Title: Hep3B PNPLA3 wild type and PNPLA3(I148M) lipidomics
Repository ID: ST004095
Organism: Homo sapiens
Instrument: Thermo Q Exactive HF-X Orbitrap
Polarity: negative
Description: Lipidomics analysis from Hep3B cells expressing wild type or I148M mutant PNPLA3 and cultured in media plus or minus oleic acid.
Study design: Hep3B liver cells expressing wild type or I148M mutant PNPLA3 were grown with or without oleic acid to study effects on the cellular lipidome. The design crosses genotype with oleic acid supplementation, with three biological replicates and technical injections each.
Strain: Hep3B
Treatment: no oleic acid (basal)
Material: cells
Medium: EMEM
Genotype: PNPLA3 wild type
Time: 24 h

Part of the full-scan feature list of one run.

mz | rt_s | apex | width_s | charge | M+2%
232.9862 | 159 | 2.5e5 | 25 | - | -
249.9635 | 159 | 1.5e5 | 25 | - | -
703.3483 | 159 | 5.9e4 | 9 | - | -
641.3774 | 160 | 2.6e5 | 10 | - | -
512.3625 | 160 | 8.2e4 | 11 | - | -
709.3657 | 160 | 6.4e4 | 10 | - | -
384.9351 | 161 | 1.1e5 | 25 | - | -
340.2031 | 161 | 5.0e4 | 25 | - | -
573.6417 | 162 | 5.5e4 | 8 | - | -
281.2487 | 162 | 5.0e4 | 15 | - | -
373.0497 | 162 | 3.7e4 | 9 | - | -
488.3464 | 162 | 3.7e4 | 7 | - | -
506.3247 | 163 | 2.6e5 | 11 | 1 | -
1101.7818 | 163 | 5.6e4 | 6 | 1 | -
407.1686 | 163 | 5.3e4 | 19 | - | -
262.0748 | 163 | 4.6e4 | 91 | - | -
215.0920 | 163 | 3.8e4 | 15 | - | -
638.3671 | 164 | 1.1e5 | 14 | - | -
1013.7297 | 164 | 5.5e4 | 5 | - | -
634.3334 | 164 | 5.5e4 | 12 | - | -
348.9539 | 164 | 4.9e4 | 24 | - | -
359.0708 | 164 | 4.5e4 | 23 | - | -
325.1842 | 165 | 2.7e5 | 459 | 1 | -
553.3251 | 165 | 1.4e5 | 7 | - | -
288.2925 | 165 | 8.1e4 | 15 | - | -
312.1719 | 165 | 8.1e4 | 46 | - | -
642.3807 | 165 | 7.4e4 | 13 | - | -
297.0591 | 165 | 4.9e4 | 47 | - | -
265.1479 | 165 | 4.1e4 | 11 | - | -
491.2623 | 166 | 1.6e5 | 13 | - | -
546.2814 | 166 | 1.1e5 | 7 | 1 | -
212.9104 | 166 | 5.6e4 | 81 | - | -
230.9556 | 166 | 3.8e4 | 8 | - | -
550.3149 | 167 | 7.2e4 | 12 | - | -
423.2752 | 169 | 6.1e4 | 8 | 1 | -
413.2460 | 169 | 3.8e4 | 6 | - | -
492.2662 | 169 | 4.7e4 | 12 | - | -
599.2173 | 170 | 3.8e4 | 6 | - | -
524.3357 | 180 | 1.1e5 | 13 | 1 | -
599.3204 | 185 | 2.4e5 | 6 | 1 | -
436.2832 | 185 | 1.1e5 | 8 | 1 | -
666.3991 | 186 | 5.2e4 | 23 | 1 | -
511.3040 | 187 | 1.1e5 | 7 | 1 | -
526.3515 | 189 | 1.4e5 | 12 | 1 | 6
438.2991 | 189 | 5.9e4 | 8 | 1 | -
494.3252 | 191 | 5.5e4 | 12 | 1 | -
365.2366 | 192 | 4.1e4 | 7 | - | -
466.2937 | 193 | 3.5e5 | 8 | 1 | 4
524.2998 | 193 | 4.3e4 | 14 | 1 | -
271.2280 | 194 | 1.1e5 | 7 | 1 | -
664.4197 | 198 | 5.6e4 | 10 | 1 | -
552.3673 | 198 | 4.1e4 | 14 | - | -
580.3622 | 200 | 4.9e4 | 14 | 1 | -
492.3097 | 202 | 5.0e4 | 7 | 1 | -
511.3041 | 204 | 7.0e4 | 7 | 1 | -
599.2182 | 204 | 3.8e4 | 9 | 1 | 25
327.2329 | 207 | 2.4e5 | 11 | 1 | -
297.2434 | 209 | 4.4e4 | 16 | 1 | -
555.1550 | 214 | 4.9e4 | 8 | 1 | 13
446.9056 | 214 | 3.7e4 | 77 | - | -
253.2171 | 218 | 5.9e4 | 8 | 1 | -
303.2329 | 225 | 9.9e4 | 11 | 1 | -
443.2625 | 226 | 5.9e4 | 11 | 1 | -
694.4302 | 231 | 2.5e5 | 24 | 1 | -
555.1545 | 234 | 6.2e4 | 9 | - | -
720.4463 | 234 | 4.3e4 | 23 | - | -
269.2123 | 235 | 3.9e4 | 14 | - | -
368.9613 | 236 | 5.9e4 | 31 | - | -
564.4334 | 236 | 4.8e4 | 13 | - | -
344.9789 | 236 | 4.5e4 | 27 | - | -
239.0922 | 236 | 4.1e4 | 6 | - | -
214.4059 | 237 | 1.1e5 | 15 | - | -
1091.7256 | 237 | 1.1e5 | 5 | 1 | -
704.3370 | 237 | 9.7e4 | 10 | 1 | -
387.1028 | 237 | 4.7e4 | 17 | - | -
302.8312 | 237 | 4.3e4 | 13 | - | -
772.3242 | 238 | 7.5e4 | 12 | - | -
698.3196 | 238 | 7.0e4 | 12 | - | -
401.0825 | 238 | 5.0e4 | 27 | - | -
766.3074 | 238 | 4.8e4 | 6 | - | -
594.3427 | 238 | 4.7e4 | 4 | - | -
242.9944 | 238 | 4.6e4 | 16 | - | -
242.1759 | 238 | 4.1e4 | 16 | - | -
271.2279 | 238 | 3.9e4 | 12 | - | -
348.9540 | 239 | 5.7e4 | 26 | - | -
280.0550 | 239 | 4.6e4 | 25 | - | -
572.3320 | 239 | 4.5e4 | 14 | - | -
236.9294 | 239 | 4.0e4 | 13 | - | -
902.2829 | 239 | 3.7e4 | 9 | - | -
271.0159 | 240 | 2.7e5 | 37 | - | -
469.2779 | 240 | 2.6e5 | 13 | 1 | -
401.2907 | 240 | 1.6e5 | 9 | - | -
299.9189 | 240 | 1.6e5 | 16 | - | -
283.2641 | 240 | 1.2e5 | 10 | - | -
1003.6732 | 240 | 1.2e5 | 7 | 1 | -
610.2671 | 240 | 8.5e4 | 8 | - | -
264.9343 | 240 | 5.9e4 | 13 | - | -
430.0687 | 240 | 4.3e4 | 12 | - | -
232.9863 | 241 | 3.1e5 | 23 | - | -
548.2969 | 241 | 3.0e5 | 7 | 1 | -
